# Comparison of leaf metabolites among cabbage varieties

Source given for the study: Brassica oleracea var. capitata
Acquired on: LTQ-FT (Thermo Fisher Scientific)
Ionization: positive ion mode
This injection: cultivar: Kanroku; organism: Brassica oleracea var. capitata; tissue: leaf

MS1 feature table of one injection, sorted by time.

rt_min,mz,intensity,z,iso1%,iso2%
6.30,1189.433,3.3e4,-,-,-
6.30,382.082,2.4e4,-,-,-
6.33,147.076,2.4e4,-,-,-
6.36,361.152,2.8e4,-,-,-
6.36,1140.654,2.5e4,-,-,-
6.36,383.077,2.2e4,-,-,-
6.38,446.186,3.9e4,-,-,-
6.38,381.069,3.7e4,-,-,-
6.38,618.210,3.6e4,-,-,-
6.38,783.216,3.5e4,-,-,-
6.38,723.182,3.0e4,-,-,-
6.38,723.162,2.8e4,-,-,-
6.38,476.161,2.7e4,-,-,-
6.38,494.147,2.5e4,-,-,-
6.43,724.198,4.7e4,-,-,-
6.43,458.182,4.5e4,-,-,-
6.43,276.114,4.5e4,-,-,-
6.43,157.097,4.0e4,-,-,-
6.43,836.270,3.8e4,-,-,-
6.43,490.192,2.2e4,-,-,-
6.43,489.187,1.9e4,-,-,-
6.43,494.161,1.1e4,-,-,-
6.43,377.032,1.0e4,-,-,-
6.45,1386.496,4.8e4,-,-,-
6.45,652.229,4.4e4,-,-,-
6.45,702.234,4.0e4,-,-,-
6.45,487.165,3.9e4,-,-,-
6.45,505.176,3.4e4,-,-,-
6.45,377.041,3.3e4,-,-,-
6.45,458.173,3.3e4,-,-,-
6.45,864.319,2.3e4,-,-,-
6.45,684.255,2.2e4,-,-,-
6.45,365.105,2.1e4,-,-,-
6.45,489.177,1.7e4,-,-,-
6.48,432.171,4.4e4,-,-,-
6.48,832.293,4.4e4,-,-,-
6.48,707.221,3.2e4,-,-,-
6.48,379.038,2.6e4,-,-,-
6.48,1174.409,2.4e4,-,-,-
6.48,265.073,2.3e4,-,-,-
6.48,1044.314,1.7e4,-,-,-
6.48,685.210,1.7e4,-,-,-
6.50,381.069,3.6e4,-,-,-
6.50,462.181,2.5e4,-,-,-
6.50,494.138,2.2e4,-,-,-
6.50,448.165,2.0e4,-,-,-
6.50,383.084,1.0e4,-,-,-
6.53,249.206,3.3e4,-,-,-
6.53,948.304,2.2e4,-,-,-
6.53,411.124,1.9e4,-,-,-
6.53,161.092,1.8e4,-,-,-
6.53,723.212,1.5e4,-,-,-
6.56,381.086,1.5e4,-,-,-
6.56,380.037,7.6e3,-,-,-
6.58,302.027,3.3e4,-,-,-
6.58,222.097,3.2e4,-,-,-
6.58,1140.654,2.7e4,-,-,-
6.58,441.100,1.6e4,-,-,-
6.58,264.075,1.4e4,-,-,-
6.61,263.015,3.0e4,-,-,-
6.61,266.229,6.5e3,-,-,-
6.66,381.035,1.5e4,-,-,-
6.66,609.302,1.2e4,-,-,-
6.66,198.185,1.1e4,-,-,-
6.68,1139.651,4.2e4,-,-,-
6.68,236.184,3.0e4,-,-,-
6.68,360.156,2.5e4,-,-,-
6.71,1118.721,4.1e4,-,-,-
6.71,266.232,2.8e4,-,-,-
6.71,242.083,1.3e4,-,-,-
6.74,811.418,4.3e4,-,-,-
6.74,242.077,4.1e4,-,-,-
6.74,147.076,3.2e4,-,-,-
6.74,810.874,1.9e4,-,-,-
6.74,1141.656,1.3e4,-,-,-
6.74,610.260,1.2e4,-,-,-
6.74,610.274,1.2e4,-,-,-
6.74,207.159,7.5e3,-,-,-
6.76,571.234,2.8e4,-,-,-
6.76,609.292,2.4e4,-,-,-
6.76,225.060,1.4e4,-,-,-
6.76,263.011,1.4e4,-,-,-
6.79,379.038,3.9e4,-,-,-
6.79,1119.725,2.9e4,-,-,-
6.79,540.612,2.2e4,3,110,-
6.79,611.286,2.2e4,-,-,-
6.79,811.919,2.0e4,-,-,-
6.79,612.207,1.3e4,-,-,-
6.79,811.401,1.2e4,-,-,-
6.79,249.202,7.5e3,-,-,-
6.85,441.062,4.5e4,-,-,-
6.85,1103.701,3.3e4,-,-,-
6.96,1218.771,4.0e4,-,-,-
6.99,377.032,1.4e4,-,-,-
7.01,460.202,4.6e4,-,-,-
7.04,160.116,2.2e4,-,-,-
7.04,610.273,1.5e4,-,-,-
7.07,235.176,2.9e4,-,-,-
7.11,1101.620,2.0e4,-,-,-
7.11,818.410,1.9e4,-,-,-
7.11,266.232,1.8e4,-,-,-
7.17,380.022,1.7e4,-,-,-
7.17,308.085,1.5e4,-,-,-
7.17,223.527,1.3e4,-,-,-
7.19,379.028,8.3e3,-,-,-
7.22,235.179,4.6e4,-,-,-
7.22,147.076,2.7e4,-,-,-
7.22,249.206,2.2e4,-,-,-
7.28,1139.649,3.6e4,1,77,-
7.28,360.149,2.9e4,-,-,-
7.28,1146.752,2.0e4,-,-,-
7.28,1123.677,1.5e4,-,-,-
7.35,381.079,1.8e4,-,-,-
7.35,325.112,1.7e4,-,-,-
7.35,610.295,7.4e3,-,-,-
7.41,810.937,1.2e4,-,-,-
7.44,249.206,2.6e4,-,-,-
7.44,612.207,1.8e4,-,-,-
7.44,1124.679,1.0e4,-,-,-
7.44,266.228,6.6e3,-,-,-
7.50,410.037,1.1e4,-,-,-
7.53,147.076,1.5e4,-,-,-
7.58,1101.737,6.7e3,-,-,-
7.61,195.087,1.1e4,-,-,-
7.67,360.150,3.9e4,-,-,-
7.67,249.206,2.5e4,-,-,-
7.67,230.990,1.9e4,-,-,-
7.70,360.141,6.3e3,-,-,-
7.73,379.038,4.0e4,-,-,-
7.73,427.016,1.5e4,-,-,-
7.76,266.232,4.1e4,-,-,-
7.76,360.150,3.5e4,-,-,-
7.76,611.287,3.0e4,-,-,-
7.76,230.990,2.0e4,-,-,-
7.81,378.026,4.5e4,-,-,-
7.81,236.184,3.5e4,-,-,-
7.81,381.035,1.9e4,-,-,-
7.81,1118.644,9.6e3,1,98,-
7.84,906.929,1.4e4,-,-,-
7.84,380.036,6.9e3,-,-,-
7.87,249.206,2.3e4,-,-,-
7.87,159.113,2.0e4,-,-,-
7.87,438.980,1.8e4,-,-,-
7.90,409.019,1.6e4,-,-,-
7.90,147.076,1.2e4,-,-,-
7.90,210.062,1.0e4,-,-,-
7.90,329.006,9.0e3,-,-,-
7.90,552.177,8.8e3,-,-,-
7.90,223.528,6.9e3,-,-,-
7.93,619.044,1.3e4,-,-,-
7.93,618.036,7.0e3,-,-,-
7.96,437.972,2.6e4,-,-,-
7.96,230.990,2.4e4,-,-,-
7.96,159.113,1.6e4,-,-,-
7.96,234.061,9.4e3,-,-,-
7.96,195.087,8.4e3,-,-,-
7.99,402.087,1.5e4,-,-,-
8.04,811.401,2.4e4,-,-,-
8.04,380.042,6.0e3,-,-,-
8.07,610.305,6.1e3,-,-,-
8.10,409.019,1.7e4,-,-,-
8.10,438.980,1.7e4,-,-,-
8.10,906.428,1.5e4,-,-,-
8.10,329.006,9.4e3,-,-,-
8.13,391.284,1.3e4,-,-,-
8.19,438.980,1.7e4,-,-,-
8.19,811.902,1.1e4,-,-,-
8.19,159.110,5.7e3,-,-,-
8.33,441.066,1.6e4,-,-,-
8.33,198.185,1.1e4,-,-,-
8.33,379.967,1.1e4,-,-,-
8.33,377.032,9.3e3,-,-,-
8.37,376.042,2.4e4,-,-,-
8.40,159.113,2.6e4,-,-,-
8.40,223.529,9.1e3,-,-,-
8.40,469.352,5.7e3,-,-,-
8.43,266.232,3.9e4,-,-,-
8.43,381.035,1.6e4,-,-,-
8.43,310.105,4.9e3,-,-,-
8.43,810.957,4.6e3,-,-,-
8.46,236.184,2.6e4,-,-,-
8.46,811.919,1.9e4,-,-,-
8.46,380.036,1.1e4,-,-,-
8.46,612.289,7.3e3,-,-,-
8.46,207.159,6.7e3,-,-,-
8.51,1101.735,8.8e3,-,-,-
8.54,441.066,2.7e4,-,-,-
8.54,308.000,1.0e4,-,-,-
8.54,610.295,6.4e3,-,-,-
8.54,159.114,6.3e3,-,-,-
8.58,424.040,1.0e4,-,-,-
8.61,541.118,9.3e3,-,-,-
8.61,1102.739,4.7e3,-,-,-
8.64,249.206,1.9e4,-,-,-
8.64,610.210,1.3e4,-,-,-
8.64,1218.774,8.7e3,-,-,-
8.67,159.113,2.8e4,-,-,-
8.67,441.066,2.2e4,-,-,-
8.67,381.035,1.4e4,-,-,-
8.67,324.207,1.2e4,-,-,-
